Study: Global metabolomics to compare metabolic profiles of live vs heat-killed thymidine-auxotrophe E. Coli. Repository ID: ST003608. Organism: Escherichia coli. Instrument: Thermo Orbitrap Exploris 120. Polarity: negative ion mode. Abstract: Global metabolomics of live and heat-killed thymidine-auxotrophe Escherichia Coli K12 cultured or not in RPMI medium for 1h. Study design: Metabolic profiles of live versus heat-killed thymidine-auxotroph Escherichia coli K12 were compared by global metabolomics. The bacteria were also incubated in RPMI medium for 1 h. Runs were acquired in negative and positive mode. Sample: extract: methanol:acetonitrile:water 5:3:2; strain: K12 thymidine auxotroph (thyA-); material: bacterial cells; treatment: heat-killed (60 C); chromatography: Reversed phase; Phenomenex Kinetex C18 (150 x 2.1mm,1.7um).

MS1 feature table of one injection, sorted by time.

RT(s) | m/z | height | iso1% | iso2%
122 | 371.084 | 2.2e5 | - | -
122 | 342.173 | 2.1e5 | - | -
122 | 105.286 | 1.9e5 | - | -
122 | 305.067 | 6.7e5 | - | -
122 | 265.148 | 6.7e5 | - | -
122 | 395.239 | 5.8e5 | - | -
122 | 430.182 | 5.0e5 | - | -
122 | 489.147 | 4.3e5 | - | -
122 | 442.743 | 4.3e5 | - | -
122 | 723.383 | 4.2e5 | - | -
122 | 359.120 | 4.0e5 | - | -
122 | 194.906 | 3.8e5 | - | -
122 | 748.476 | 3.8e5 | - | -
122 | 305.176 | 3.5e5 | - | -
122 | 375.257 | 3.4e5 | - | -
122 | 349.091 | 3.3e5 | - | -
122 | 448.161 | 3.3e5 | - | -
122 | 409.262 | 2.9e5 | - | -
122 | 447.244 | 2.8e5 | - | -
122 | 121.016 | 2.8e5 | - | -
122 | 437.138 | 2.6e5 | - | -
122 | 341.091 | 2.4e5 | - | -
122 | 185.155 | 2.3e5 | - | -
122 | 125.900 | 2.0e5 | - | -
122 | 315.254 | 2.0e5 | - | -
122 | 397.236 | 1.9e5 | - | -
122 | 80.002 | 1.7e5 | - | -
122 | 367.244 | 1.6e5 | - | -
123 | 503.209 | 6.4e5 | - | -
123 | 499.126 | 4.2e5 | - | -
123 | 557.095 | 3.6e5 | - | -
123 | 526.203 | 3.0e5 | - | -
123 | 265.108 | 3.0e5 | - | -
123 | 377.086 | 2.8e5 | - | -
123 | 807.316 | 2.4e5 | - | -
123 | 467.276 | 2.1e5 | - | -
123 | 715.462 | 2.0e5 | - | -
123 | 87.009 | 1.7e5 | - | -
123 | 523.216 | 5.4e5 | - | -
123 | 94.925 | 4.3e5 | - | -
